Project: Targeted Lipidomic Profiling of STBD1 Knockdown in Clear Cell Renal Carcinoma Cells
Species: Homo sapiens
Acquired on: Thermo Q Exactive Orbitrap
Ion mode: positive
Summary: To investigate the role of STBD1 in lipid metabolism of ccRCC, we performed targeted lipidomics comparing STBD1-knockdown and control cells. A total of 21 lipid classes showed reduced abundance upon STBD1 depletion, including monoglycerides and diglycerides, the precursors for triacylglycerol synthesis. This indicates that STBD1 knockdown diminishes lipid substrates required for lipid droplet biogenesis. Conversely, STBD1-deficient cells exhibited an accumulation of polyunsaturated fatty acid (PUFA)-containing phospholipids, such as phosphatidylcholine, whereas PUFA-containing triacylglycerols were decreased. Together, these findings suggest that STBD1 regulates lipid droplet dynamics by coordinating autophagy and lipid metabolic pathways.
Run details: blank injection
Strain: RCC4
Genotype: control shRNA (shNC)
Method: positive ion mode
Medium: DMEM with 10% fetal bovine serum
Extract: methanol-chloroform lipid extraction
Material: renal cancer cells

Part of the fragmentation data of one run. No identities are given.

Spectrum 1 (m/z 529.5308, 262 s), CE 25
{"moz": [104.1074,183.7904,184.0732,256.2642,284.2952,412.9912],
 "I": [25.4,19.2,37.0,86.3,100.0,20.1]}

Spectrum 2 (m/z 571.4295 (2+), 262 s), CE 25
{"moz": [77.0116,84.0140,88.7398,89.0601,97.4846,101.6390,133.0859,138.0078,290.5874,293.5346,353.3499,685.7131,718.4074],
 "I": [22.2,20.6,21.4,100.0,32.9,24.8,39.1,23.1,31.9,24.5,28.1,29.3,27.0]}

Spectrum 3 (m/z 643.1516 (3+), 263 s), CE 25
{"moz": [84.5725,87.0447,88.0518,93.7809,97.4804,101.0970,108.0864,115.0761,117.0913,125.4533,151.2840,157.1227,157.3830,175.1328,184.7413,233.1748,285.8424,291.2180,310.2353,314.7103,446.4937,521.5828,537.6697,1343.2451,1546.5577],
 "I": [14.9,50.0,14.9,17.8,23.8,16.4,47.9,46.9,100.0,16.7,15.7,36.6,15.6,62.5,15.3,69.2,17.7,21.8,16.6,17.4,16.3,19.1,22.1,21.1,25.3]}

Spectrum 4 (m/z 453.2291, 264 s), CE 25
{"moz": [102.1283,220.7508,316.8689],
 "I": [100.0,2.8,6.0]}

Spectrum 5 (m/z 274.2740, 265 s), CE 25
{"moz": [165.9922,274.2741],
 "I": [1.7,100.0]}

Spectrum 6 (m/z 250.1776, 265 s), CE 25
{"moz": [83.9724,241.9881,246.8974,250.1786],
 "I": [8.7,10.2,9.0,100.0]}

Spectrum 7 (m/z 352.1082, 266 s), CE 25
{"moz": [102.1283,204.7854,309.9081],
 "I": [100.0,2.8,3.0]}

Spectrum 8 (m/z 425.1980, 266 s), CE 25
{"moz": [88.1128,90.9772,102.1284,115.9158,179.1106,220.9329,330.8876,346.6965,389.3857],
 "I": [100.0,56.8,41.7,43.4,41.0,54.8,42.6,42.1,40.0]}

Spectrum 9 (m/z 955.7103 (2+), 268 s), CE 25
{"moz": [84.2408,87.0447,92.2001,97.4845,99.0808,102.7423,108.0864,115.0759,117.0917,157.1229,175.1330,175.1461,215.1646,233.1749,775.3227,1073.9584],
 "I": [10.9,42.1,10.6,19.5,25.0,12.6,23.7,43.8,100.0,33.8,80.5,11.5,13.8,47.5,15.7,16.1]}

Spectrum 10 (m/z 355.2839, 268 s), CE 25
{"moz": [79.4097,80.3780,97.1017,108.5562,355.2829],
 "I": [48.0,48.6,63.6,49.9,100.0]}

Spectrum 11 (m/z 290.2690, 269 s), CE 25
{"moz": [101.8912,122.0814,154.1851,229.7612,242.2489,290.2681],
 "I": [5.6,8.8,6.3,7.2,14.5,100.0]}

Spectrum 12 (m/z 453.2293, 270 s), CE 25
{"moz": [85.9665,102.1282,134.8274,153.1203,223.8090,388.7557,425.9376,435.3871],
 "I": [2.4,100.0,2.0,2.5,2.6,2.8,2.6,2.4]}

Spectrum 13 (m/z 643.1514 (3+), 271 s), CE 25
{"moz": [87.0447,97.4816,101.0971,108.0862,115.0756,117.0914,137.1068,143.8513,157.1227,159.0400,165.5398,175.1328,195.7379,204.0576,233.1740,259.3496,356.3425,425.3123,441.9047,687.7563,1332.9971],
 "I": [42.7,30.3,19.8,41.6,44.5,100.0,19.4,16.4,20.8,14.5,15.7,54.0,14.0,15.6,40.3,16.7,16.3,15.6,14.7,15.1,16.8]}

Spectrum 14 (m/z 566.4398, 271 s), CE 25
{"moz": [97.4796,243.4818,379.3182,538.4473,566.4368],
 "I": [17.8,13.1,100.0,13.8,64.5]}

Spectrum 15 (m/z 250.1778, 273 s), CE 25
{"moz": [116.1319,119.9454,141.8631,156.9824,164.9303,232.1337,250.1788],
 "I": [7.0,8.2,7.9,7.7,9.2,9.6,100.0]}

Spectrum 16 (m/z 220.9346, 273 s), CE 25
{"moz": [90.9772,142.0930,149.0980],
 "I": [100.0,5.8,5.8]}

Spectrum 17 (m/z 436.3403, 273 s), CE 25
{"moz": [82.2849,97.4795,97.4849,127.0974,141.3452,153.4587,175.3622,278.7085,338.8887],
 "I": [100.0,94.0,99.7,96.4,77.8,91.5,77.5,92.8,81.2]}

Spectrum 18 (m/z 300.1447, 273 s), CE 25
{"moz": [85.0667,204.4236,300.1446],
 "I": [5.4,6.4,100.0]}

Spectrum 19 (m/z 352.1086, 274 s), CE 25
{"moz": [98.9417,102.1282,301.9321],
 "I": [2.6,100.0,2.6]}

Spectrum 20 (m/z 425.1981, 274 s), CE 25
{"moz": [88.1129,90.9776,102.1280,120.0981,196.0256,220.9348,235.0054,288.9242],
 "I": [88.4,60.7,33.4,32.4,25.5,100.0,27.9,31.1]}

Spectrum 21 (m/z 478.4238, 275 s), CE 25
{"moz": [75.5966,80.1914,128.4564,145.6824,200.2009,343.1930,478.4218],
 "I": [24.8,26.3,24.8,23.3,73.8,23.3,100.0]}

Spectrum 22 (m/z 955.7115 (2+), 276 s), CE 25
{"moz": [87.0447,93.6522,94.4119,97.4820,99.0809,101.0967,115.0758,117.0914,157.1225,159.1377,163.6854,175.1330,233.1749,266.2148,267.7087,376.1706,465.3360,908.5491,1294.4810],
 "I": [37.8,9.0,9.1,15.8,21.9,17.9,57.3,100.0,22.8,10.1,11.6,72.9,44.8,10.0,10.5,10.6,10.8,14.0,11.8]}

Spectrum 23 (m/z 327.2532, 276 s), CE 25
{"moz": [89.0604,133.0859,147.1172,271.2714,290.0543,308.7024,327.2519],
 "I": [63.8,56.0,41.4,33.8,36.8,31.7,100.0]}

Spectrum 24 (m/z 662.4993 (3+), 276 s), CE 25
{"moz": [86.9262,97.4801,97.4857,99.4492,99.6442,109.8194,117.0913,175.1327,233.1766,261.9005],
 "I": [33.3,100.0,43.8,32.8,29.9,32.7,75.4,42.6,39.5,37.5]}

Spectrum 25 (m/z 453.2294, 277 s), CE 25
{"moz": [102.1283,316.8712,372.4091,374.3158],
 "I": [100.0,3.3,2.3,2.1]}

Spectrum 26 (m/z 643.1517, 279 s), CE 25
{"moz": [87.0450,108.0864,115.0758,117.0913,160.8125,160.8269,175.1335,233.1761],
 "I": [43.2,43.9,37.8,100.0,37.0,61.4,56.7,39.3]}

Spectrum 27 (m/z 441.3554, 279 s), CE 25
{"moz": [77.3753,97.4841,441.3556],
 "I": [2.3,10.1,100.0]}

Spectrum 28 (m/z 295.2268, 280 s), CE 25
{"moz": [90.9772,99.9310,164.9210,266.8939,277.2164,295.2261],
 "I": [60.1,47.6,100.0,73.9,69.6,77.7]}

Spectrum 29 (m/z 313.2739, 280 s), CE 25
{"moz": [83.0864,95.0861,145.1585,164.9301,186.9121,235.7681,244.8709,313.2724],
 "I": [65.7,78.4,62.8,58.6,85.4,60.7,83.6,100.0]}

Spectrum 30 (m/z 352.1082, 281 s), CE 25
{"moz": [85.0138,102.1283,111.0370,206.0086,231.8831,245.0862,251.1683,310.8139],
 "I": [7.0,100.0,8.1,9.7,8.8,7.9,8.6,8.2]}

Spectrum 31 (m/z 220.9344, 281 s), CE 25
{"moz": [90.9773],
 "I": [100.0]}

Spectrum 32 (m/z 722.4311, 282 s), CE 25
{"moz": [102.1283],
 "I": [100.0]}

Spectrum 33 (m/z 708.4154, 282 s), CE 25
{"moz": [88.1127],
 "I": [100.0]}

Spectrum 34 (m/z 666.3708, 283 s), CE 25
{"moz": [159.0815,213.1640,215.1434,223.0517,241.1945,271.2056,279.1143,335.1768,433.1540,453.1216,509.1863,565.2487,621.3112],
 "I": [1.1,2.0,3.0,5.7,1.2,6.6,7.9,6.9,6.9,6.0,22.3,11.4,100.0]}

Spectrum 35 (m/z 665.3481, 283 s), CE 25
{"moz": [106.8882,143.0554,203.7568,313.8734,419.7317,509.1808,621.3091,622.3070],
 "I": [32.1,33.7,34.7,33.1,43.6,39.0,85.4,100.0]}

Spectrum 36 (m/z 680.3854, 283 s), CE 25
{"moz": [83.8665,166.1761,201.2451,273.0938,335.1764,420.3499,453.1206,509.1864,565.2479,621.3115],
 "I": [3.2,4.0,3.9,3.5,7.7,3.6,5.7,22.6,7.3,100.0]}

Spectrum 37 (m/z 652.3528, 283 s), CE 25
{"moz": [92.0821,138.1172,207.7820,215.1433,223.0521,241.1953,271.2050,279.1149,335.1781,433.1523,453.1222,460.4791,466.7177,509.1856,565.2493,621.3111],
 "I": [1.3,1.2,1.3,3.8,6.9,2.4,4.9,7.6,6.5,6.6,10.1,1.6,1.3,32.7,13.0,100.0]}

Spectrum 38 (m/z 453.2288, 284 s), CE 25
{"moz": [102.1283,143.1102,217.8397,223.0521,240.2366,241.0626,263.0160,316.8696,397.0585],
 "I": [100.0,3.0,4.3,20.9,3.3,6.7,3.9,4.9,8.8]}

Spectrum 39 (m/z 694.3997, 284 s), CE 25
{"moz": [120.9168,168.1549,325.2136,353.9823,398.0248,435.8519,450.0693,621.3082],
 "I": [74.2,58.0,79.8,70.1,72.9,67.3,85.3,100.0]}

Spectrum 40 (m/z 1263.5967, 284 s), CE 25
{"moz": [160.8269,643.2929,684.3179],
 "I": [1.2,100.0,4.0]}

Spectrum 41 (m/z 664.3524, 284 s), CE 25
{"moz": [442.7750,496.2650,509.1848,621.3102],
 "I": [17.5,28.2,30.5,100.0]}

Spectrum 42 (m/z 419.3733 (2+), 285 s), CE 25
{"moz": [75.0447,90.9771,93.0260,97.4841,120.6219,135.0265,155.0907,580.6158,580.7021,828.0739],
 "I": [95.8,55.2,45.2,51.1,54.1,40.2,53.7,63.6,100.0,47.0]}

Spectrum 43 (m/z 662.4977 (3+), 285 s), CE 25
{"moz": [97.4842,99.4683,101.0968,108.0865,113.7493,115.0758,117.0068,117.0913,131.5876,140.3658,175.1330,233.1750,343.9659,405.4110,592.7081,621.3065,627.9649,742.3533,788.1589,1528.9252,1887.0947],
 "I": [36.3,19.0,22.3,31.1,20.5,37.5,18.5,100.0,18.4,21.2,60.1,45.1,22.9,23.2,23.1,24.9,25.6,22.7,22.0,30.7,23.6]}

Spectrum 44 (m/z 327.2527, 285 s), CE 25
{"moz": [81.0706,89.0603,90.0496,109.1018,127.1118,133.0857,225.2217,228.2485,301.2604,327.2517],
 "I": [65.6,100.0,50.5,50.2,64.8,83.4,44.2,53.6,50.1,91.9]}

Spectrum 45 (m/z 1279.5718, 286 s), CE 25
{"moz": [643.2871,659.2689,971.0663,1167.8063],
 "I": [24.5,100.0,18.7,19.2]}

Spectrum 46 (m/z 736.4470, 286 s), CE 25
{"moz": [77.9325,90.9974,116.1436,149.1430,287.0062,701.6717],
 "I": [14.4,17.0,100.0,16.7,17.7,21.4]}

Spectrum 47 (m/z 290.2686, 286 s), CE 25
{"moz": [112.0881,152.9870,242.2476,290.2681],
 "I": [6.0,6.6,16.1,100.0]}

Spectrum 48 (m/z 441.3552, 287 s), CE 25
{"moz": [85.0435,384.9208,404.0302,441.3556],
 "I": [1.0,1.1,1.3,100.0]}

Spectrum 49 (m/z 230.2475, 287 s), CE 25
{"moz": [84.8801,97.4804,102.5628,187.6495,230.2476],
 "I": [5.9,24.7,6.8,6.7,100.0]}

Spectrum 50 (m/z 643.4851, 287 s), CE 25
{"moz": [160.8198],
 "I": [100.0]}

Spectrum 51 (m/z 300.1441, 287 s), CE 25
{"moz": [86.1287,97.4803,97.4855,148.0386,193.0972,221.6831,283.6600,300.1451],
 "I": [5.2,7.6,6.4,5.7,5.3,5.5,5.3,100.0]}
